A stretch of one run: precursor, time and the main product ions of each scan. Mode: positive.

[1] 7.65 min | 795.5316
++++ [50-100%]: 795.5326
+ [0-4%]: 123.0391; 123.0783; 137.0562; 137.0950; 179.0654; 191.0631; 193.0805; 195.0970; 197.0759; 209.0781; 211.0928; 223.0906; 237.1073; 253.1007; 255.1180; 265.1030; 267.1154; 271.1119; 281.1348; 283.1116; 307.1461; 309.1248; 323.1445; 351.1720; 365.1890; 381.1872; 403.1851; 415.1879; 419.1846; 425.2027; 431.1720; 437.2032; 459.2199; 461.2288; 793.3873

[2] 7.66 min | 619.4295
++++ [50-100%]: 619.4309
+++ [15-50%]: 539.9985
++ [4-15%]: 475.9850; 477.9835; 558.0099
+ [0-4%]: 123.0400; 123.0781; 137.0560; 139.0719; 181.0809; 186.9597; 195.0982; 197.0762; 204.9721; 209.0763; 255.1187; 269.9334; 289.9403; 290.9269; 309.9510; 311.1429; 311.9389; 323.2511; 329.1522; 331.9500; 345.1526; 351.9564; 353.9541; 371.9686; 391.9737; 393.9639; 395.9622; 413.9696; 415.9687; 455.9797; 541.0042

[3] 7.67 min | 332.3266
++++ [50-100%]: 91.0529; 240.2653; 332.3263
+++ [15-50%]: 241.2687
++ [4-15%]: 92.0571
+ [0-4%]: 95.0837; 105.0685; 109.0614; 111.0433; 111.0805; 121.1001; 123.0801; 123.1178; 127.0767; 139.0042; 175.0266; 242.2743; 270.2645; 277.1363

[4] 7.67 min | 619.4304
++++ [50-100%]: 619.4312
+++ [15-50%]: 539.9987
++ [4-15%]: 477.9852; 558.0110
+ [0-4%]: 97.0639; 123.0412; 123.0784; 137.0550; 139.0705; 169.0808; 177.0853; 181.0803; 193.0812; 209.0774; 211.0899; 245.9327; 255.1155; 288.9255; 289.9398; 291.9346; 313.1567; 323.1440; 329.1501; 331.9499; 333.9445; 351.9559; 353.9532; 393.9644; 413.9668; 415.9661; 455.9803; 457.9738; 475.9878; 541.0030; 559.0084; 617.4213

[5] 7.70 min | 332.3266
++++ [50-100%]: 91.0531; 240.2652; 332.3268
++ [4-15%]: 92.0573; 241.2670
+ [0-4%]: 99.0428; 121.0998; 123.0784; 157.0141; 169.0788; 171.0314; 242.2762; 277.1347

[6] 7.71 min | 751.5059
++++ [50-100%]: 751.5064
+ [0-4%]: 97.0647; 109.0641; 123.0404; 123.0790; 137.0567; 163.0710; 167.0648; 179.0645; 181.0818; 193.0788; 197.0752; 207.0967; 209.0764; 211.0902; 235.1263; 237.1383; 251.1220; 253.1385; 255.1213; 267.1173; 271.1115; 325.1531; 329.1505; 363.2098; 369.1803; 379.1710; 385.1775; 387.1878; 401.1795; 403.1830; 411.1935; 427.2323; 431.1844; 443.2208; 749.3943

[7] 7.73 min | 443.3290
++++ [50-100%]: 443.3284
++ [4-15%]: 165.0893
+ [0-4%]: 81.0689; 97.0653; 109.1009; 115.0725; 119.0851; 121.0622; 121.1007; 123.0405; 123.0803; 133.0991; 135.1150; 137.0543; 137.0942; 139.0738; 149.0937; 163.1460; 165.0522; 166.0918; 175.1441; 177.0887; 179.0650; 181.0832; 183.0600; 205.1201; 209.0764; 211.0898; 235.1263; 237.1049; 237.1419; 251.0877; 253.0982; 255.1184; 311.1450; 441.1989

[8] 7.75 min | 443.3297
++++ [50-100%]: 443.3288
+++ [15-50%]: 165.0888
+ [0-4%]: 83.0848; 93.0691; 95.0850; 97.0644; 99.0412; 107.0840; 109.1005; 119.0848; 123.0410; 123.0796; 133.0994; 137.0538; 137.0961; 149.0936; 149.1316; 153.0870; 163.0726; 166.0950; 177.0876; 179.1038; 181.0791; 187.0333; 191.1048; 195.0983; 197.0761; 203.1800; 205.1209; 209.0732; 223.0912; 235.1266; 237.1063; 251.1220; 253.1009; 255.1169

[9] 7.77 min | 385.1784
++++ [50-100%]: 123.0397; 183.0605; 255.1160
+++ [15-50%]: 97.0641; 99.0420; 101.0581; 109.0988; 111.0800; 113.0569; 115.0733; 121.0615; 121.1005; 123.0784; 124.0838; 135.1130; 137.0534; 137.0968; 143.0824; 151.0739; 153.0507; 155.0657; 164.0768; 177.0872; 179.0657; 179.1030; 180.1099; 181.0809; 191.1786; 193.0826; 195.0991; 209.0758; 223.0928; 237.1049; 239.0898; 383.2315; 385.1783

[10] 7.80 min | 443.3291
++++ [50-100%]: 165.0893; 443.3289
++ [4-15%]: 123.0398; 137.0942; 166.0918
+ [0-4%]: 81.0701; 95.0837; 97.0634; 99.0422; 107.0847; 109.0995; 121.0622; 123.0801; 123.1170; 137.0550; 139.0731; 149.1304; 151.0743; 164.0803; 175.0250; 177.0866; 179.0639; 179.1027; 181.0809; 183.0602; 195.0973; 197.0756; 209.0752; 223.0890; 235.1313; 237.1091; 251.0874; 255.1156; 269.1284; 283.1107; 441.2076

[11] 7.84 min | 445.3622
++++ [50-100%]: 165.0887; 443.3283
++ [4-15%]: 123.0392; 166.0927
+ [0-4%]: 95.0849; 109.0981; 113.0586; 121.1005; 123.0807; 135.0767; 137.0933; 139.0712; 141.0878; 151.0770; 153.0179; 153.0903; 161.1291; 167.0942; 169.0813; 177.0856; 179.1009; 181.0811; 183.0605; 193.1234; 195.1021; 197.0764; 205.1229; 209.0719; 223.0914; 239.1209; 255.1171; 283.1205; 295.1434; 313.1661; 389.3028; 443.2276

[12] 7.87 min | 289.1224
++++ [50-100%]: 289.1232
+++ [15-50%]: 123.0788
++ [4-15%]: 97.0623; 105.0677; 109.0642; 113.0561; 119.0847; 135.0788; 137.0956; 139.1148; 169.0829; 177.0873; 179.0351

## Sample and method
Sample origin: Homo sapiens
Instrument: maXis
Preparation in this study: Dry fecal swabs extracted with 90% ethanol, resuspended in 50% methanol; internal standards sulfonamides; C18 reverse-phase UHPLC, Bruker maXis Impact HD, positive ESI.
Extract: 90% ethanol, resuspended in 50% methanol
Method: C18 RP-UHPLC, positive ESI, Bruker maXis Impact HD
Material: feces (swab extract)
Dataset: feeding study
